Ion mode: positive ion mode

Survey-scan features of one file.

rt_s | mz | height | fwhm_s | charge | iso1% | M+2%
1029 | 304.981 | 1.5e1 | 5 | - | - | -
1029 | 607.607 | 4.7e1 | 6 | - | - | -
1029 | 595.600 | 4.6e1 | 18 | - | - | -
1029 | 550.535 | 4.5e1 | 8 | - | - | -
1029 | 652.666 | 4.2e1 | 4 | - | - | -
1029 | 577.560 | 3.7e1 | 5 | - | - | -
1029 | 536.528 | 3.6e1 | 5 | - | - | -
1029 | 714.688 | 2.3e1 | 8 | - | - | -
1029 | 671.636 | 2.2e1 | 6 | - | - | -
1029 | 679.695 | 2.2e1 | 4 | - | - | -
1029 | 541.570 | 1.6e1 | 6 | - | - | -
1029 | 259.161 | 1.4e1 | 13 | - | - | -
1029 | 400.312 | 1.2e1 | 3 | - | - | -
1030 | 664.671 | 4.9e1 | 9 | - | - | -
1030 | 182.195 | 3.3e1 | 9 | - | - | -
1030 | 399.326 | 2.6e1 | 5 | - | - | -
1030 | 532.470 | 2.3e1 | 3 | - | - | -
1030 | 509.505 | 2.0e1 | 3 | - | - | -
1030 | 552.557 | 6.1e1 | 11 | - | - | -
1030 | 596.628 | 5.5e1 | 4 | - | - | -
1030 | 538.552 | 4.0e1 | 4 | - | - | -
1030 | 633.614 | 4.0e1 | 3 | - | - | -
1030 | 567.574 | 3.9e1 | 7 | - | - | -
1030 | 522.507 | 3.8e1 | 10 | - | - | -
1030 | 631.602 | 3.6e1 | 5 | - | - | -
1030 | 419.330 | 3.5e1 | 12 | - | - | -
1030 | 589.560 | 3.1e1 | 5 | - | - | -
1030 | 689.686 | 2.7e1 | 7 | - | - | -
1030 | 744.727 | 2.1e1 | 6 | - | - | -
1030 | 713.686 | 1.8e1 | 4 | - | - | -
1030 | 301.164 | 1.2e1 | 9 | - | - | -
1031 | 554.569 | 5.0e1 | 10 | - | - | -
1031 | 540.560 | 4.4e1 | 4 | - | - | -
1031 | 561.519 | 2.8e1 | 6 | - | - | -
1031 | 545.481 | 2.5e1 | 8 | - | - | -
1031 | 558.511 | 2.2e1 | 3 | - | - | -
1031 | 508.484 | 1.9e1 | 3 | - | - | -
1031 | 693.693 | 1.8e1 | 5 | - | - | -
1031 | 756.707 | 1.5e1 | 3 | - | - | -
1031 | 326.889 | 1.0e1 | 5 | - | - | -
1031 | 407.341 | 9.1e0 | 4 | - | - | -
1031 | 664.680 | 4.5e1 | 4 | - | - | -
1031 | 718.729 | 3.0e1 | 4 | - | - | -
1031 | 724.709 | 2.3e1 | 5 | - | - | -
1032 | 273.173 | 3.7e1 | 6 | - | - | -
1032 | 645.624 | 3.6e1 | 5 | - | - | -
1032 | 615.569 | 3.5e1 | 6 | - | - | -
1032 | 640.602 | 3.1e1 | 4 | - | - | -
1032 | 586.546 | 2.8e1 | 6 | - | - | -
1032 | 703.679 | 2.7e1 | 3 | - | - | -
1032 | 732.739 | 2.5e1 | 6 | - | - | -
1032 | 129.992 | 2.0e1 | 4 | - | - | -
1032 | 124.093 | 1.4e1 | 9 | - | - | -
1033 | 582.601 | 5.9e1 | 8 | - | - | -
1033 | 538.542 | 5.4e1 | 14 | - | - | -
1033 | 657.605 | 2.9e1 | 4 | - | - | -
1033 | 600.553 | 2.4e1 | 6 | - | - | -
1033 | 102.095 | 2.0e1 | 10 | - | - | -
1033 | 598.509 | 1.6e1 | 6 | - | - | -
1033 | 646.629 | 5.2e1 | 16 | - | - | -
1033 | 589.550 | 3.7e1 | 9 | - | - | -
1033 | 686.658 | 3.3e1 | 5 | - | - | -
1033 | 597.628 | 2.4e1 | 4 | - | - | -
1033 | 215.129 | 2.2e1 | 7 | - | - | -
1033 | 136.028 | 1.0e1 | 6 | - | - | -
1033 | 778.754 | 1.0e1 | 4 | - | - | -
1033 | 747.539 | 9.2e0 | 2 | - | - | -
1034 | 566.563 | 6.0e1 | 3 | - | - | -
1034 | 603.561 | 4.4e1 | 3 | - | - | -
1034 | 562.540 | 4.4e1 | 4 | - | - | -
1034 | 630.596 | 4.2e1 | 4 | - | - | -
1034 | 649.648 | 4.1e1 | 7 | - | - | -
1034 | 560.520 | 3.6e1 | 9 | - | - | -
1034 | 563.533 | 3.3e1 | 7 | - | - | -
1034 | 601.550 | 3.2e1 | 11 | - | - | -
1034 | 695.685 | 3.0e1 | 4 | - | - | -
1034 | 716.710 | 2.3e1 | 5 | - | - | -
1034 | 217.108 | 2.3e1 | 6 | - | - | -
1034 | 149.025 | 1.1e1 | 3 | - | - | -
1034 | 171.159 | 9.1e0 | 3 | - | - | -
1034 | 644.610 | 4.2e1 | 5 | - | - | -
1034 | 602.576 | 4.2e1 | 12 | - | - | -
1034 | 704.707 | 4.2e1 | 4 | - | - | -
1034 | 682.637 | 3.0e1 | 6 | - | - | -
1034 | 158.973 | 2.7e1 | 11 | - | - | -
1034 | 265.968 | 2.5e1 | 4 | - | - | -
1034 | 691.689 | 2.2e1 | 4 | - | - | -
1034 | 713.671 | 1.2e1 | 3 | - | - | -
1034 | 753.729 | 9.5e0 | 4 | - | - | -
1035 | 663.670 | 3.7e1 | 9 | - | - | -
1035 | 692.704 | 4.0e1 | 6 | - | - | -
1035 | 575.533 | 3.8e1 | 7 | - | - | -
1035 | 696.660 | 3.1e1 | 7 | - | - | -
1035 | 710.690 | 2.4e1 | 5 | - | - | -
1035 | 391.298 | 2.1e1 | 4 | - | - | -
1035 | 414.291 | 1.7e1 | 4 | - | - | -
1035 | 111.026 | 1.3e1 | 5 | - | - | -
1035 | 794.774 | 1.0e1 | 4 | - | - | -
1036 | 564.557 | 5.5e1 | 16 | - | - | -
1036 | 674.653 | 4.7e1 | 5 | - | - | -
1036 | 562.555 | 4.6e1 | 5 | - | - | -
1036 | 536.526 | 3.9e1 | 6 | - | - | -
1036 | 583.599 | 3.6e1 | 3 | - | - | -
1036 | 226.965 | 3.1e1 | 5 | - | - | -
1036 | 505.453 | 1.8e1 | 4 | - | - | -
1036 | 650.661 | 5.7e1 | 8 | - | - | -
1036 | 536.519 | 4.1e1 | 6 | - | - | -
1036 | 617.577 | 3.4e1 | 7 | - | - | -
1036 | 508.491 | 2.0e1 | 4 | - | - | -
1037 | 638.646 | 4.6e1 | 3 | - | - | -
1037 | 129.995 | 2.0e1 | 3 | - | - | -
1037 | 558.503 | 1.9e1 | 5 | - | - | -
1037 | 644.621 | 4.4e1 | 9 | - | - | -
1037 | 645.611 | 3.2e1 | 4 | - | - | -
1037 | 544.489 | 2.0e1 | 4 | - | - | -
1037 | 451.421 | 1.0e1 | 4 | - | - | -
1038 | 700.678 | 3.5e1 | 5 | - | - | -
1038 | 506.471 | 2.2e1 | 4 | - | - | -
1038 | 737.737 | 1.3e1 | 5 | - | - | -
1038 | 750.789 | 1.0e1 | 4 | - | - | -
1038 | 472.490 | 9.1e0 | 3 | - | - | -
1038 | 607.597 | 4.6e1 | 6 | - | - | -
1038 | 226.960 | 3.6e1 | 17 | - | - | -
1038 | 614.544 | 3.6e1 | 5 | - | - | -
1038 | 657.605 | 3.3e1 | 4 | - | - | -
1038 | 355.297 | 2.7e1 | 11 | - | - | -
1038 | 587.524 | 2.5e1 | 7 | - | - | -
1038 | 557.488 | 1.3e1 | 6 | - | - | -
1039 | 593.580 | 4.7e1 | 3 | - | - | -
1039 | 706.692 | 4.1e1 | 7 | - | - | -
1039 | 577.553 | 3.8e1 | 9 | - | - | -
1039 | 711.685 | 1.9e1 | 5 | - | - | -
1039 | 149.032 | 1.1e1 | 4 | - | - | -
1039 | 565.552 | 4.7e1 | 7 | - | - | -
1039 | 766.743 | 1.6e1 | 8 | - | - | -
1040 | 596.612 | 6.1e1 | 9 | - | - | -
1040 | 652.675 | 5.0e1 | 7 | - | - | -
1040 | 631.591 | 4.1e1 | 9 | - | - | -
1040 | 399.330 | 3.8e1 | 6 | - | - | -
1040 | 619.613 | 3.7e1 | 4 | - | - | -
1040 | 533.478 | 2.0e1 | 3 | - | - | -
1040 | 173.083 | 1.2e1 | 6 | - | - | -
1040 | 136.022 | 9.1e0 | 4 | - | - | -
1040 | 468.461 | 9.1e0 | 3 | - | - | -
1041 | 661.646 | 3.2e1 | 8 | - | - | -
1041 | 215.134 | 2.6e1 | 6 | - | - | -
1041 | 492.467 | 1.7e1 | 12 | - | - | -
1041 | 576.556 | 5.7e1 | 4 | - | - | -
1041 | 656.634 | 3.7e1 | 10 | - | - | -
1041 | 496.491 | 3.1e1 | 17 | - | - | -
1041 | 523.510 | 2.3e1 | 5 | - | - | -
1041 | 532.497 | 2.1e1 | 4 | - | - | -
1041 | 509.485 | 2.0e1 | 3 | - | - | -
1041 | 419.335 | 1.6e1 | 7 | - | - | -
1041 | 764.740 | 1.1e1 | 3 | - | - | -
1041 | 504.448 | 1.1e1 | 6 | - | - | -
1042 | 519.481 | 1.6e1 | 3 | - | - | -
1042 | 758.714 | 1.6e1 | 6 | - | - | -
1042 | 541.569 | 1.5e1 | 3 | - | - | -
1042 | 538.535 | 5.4e1 | 9 | - | - | -
1042 | 593.590 | 4.7e1 | 24 | - | - | -
1042 | 549.519 | 2.8e1 | 5 | - | - | -
1042 | 627.559 | 2.6e1 | 3 | - | - | -
1042 | 102.093 | 2.0e1 | 10 | - | - | -
1042 | 740.732 | 1.9e1 | 7 | - | - | -
1043 | 610.628 | 5.7e1 | 7 | - | - | -
1043 | 648.639 | 5.5e1 | 5 | - | - | -
1043 | 535.509 | 2.9e1 | 9 | - | - | -
1043 | 728.704 | 2.0e1 | 5 | - | - | -
1043 | 315.185 | 1.2e1 | 6 | - | - | -
1043 | 648.650 | 5.8e1 | 7 | - | - | -
1043 | 554.568 | 5.5e1 | 4 | - | - | -
1043 | 590.568 | 5.4e1 | 11 | - | - | -
1043 | 629.591 | 3.1e1 | 5 | - | - | -
1043 | 685.661 | 2.2e1 | 5 | - | - | -
1043 | 774.773 | 1.6e1 | 6 | - | - | -
1043 | 149.025 | 9.3e0 | 5 | - | - | -
1044 | 603.571 | 4.4e1 | 14 | - | - | -
1044 | 146.991 | 3.9e1 | 4 | - | - | -
1044 | 526.545 | 3.8e1 | 11 | - | - | -
1044 | 704.688 | 3.7e1 | 5 | - | - | -
1044 | 672.636 | 3.7e1 | 6 | - | - | -
1044 | 551.537 | 3.1e1 | 6 | - | - | -
1044 | 500.524 | 1.7e1 | 5 | - | - | -
1044 | 105.961 | 1.3e1 | 11 | - | - | -
1044 | 599.519 | 2.1e1 | 5 | - | - | -
1044 | 498.505 | 2.0e1 | 5 | - | - | -
1044 | 689.692 | 2.0e1 | 3 | - | - | -
1044 | 149.937 | 1.1e1 | 5 | - | - | -
1045 | 621.610 | 4.7e1 | 5 | - | - | -
1045 | 215.136 | 1.9e1 | 7 | - | - | -
1045 | 491.439 | 9.1e0 | 5 | - | - | -
1045 | 660.643 | 5.4e1 | 24 | - | - | -
1045 | 602.566 | 4.7e1 | 27 | - | - | -
1045 | 562.535 | 4.6e1 | 7 | - | - | -
1045 | 635.626 | 4.5e1 | 5 | - | - | -
1045 | 607.609 | 4.4e1 | 4 | - | - | -
1045 | 326.351 | 3.8e1 | 2 | - | - | -
1045 | 647.630 | 3.7e1 | 10 | - | - | -
1045 | 617.594 | 3.4e1 | 4 | - | - | -
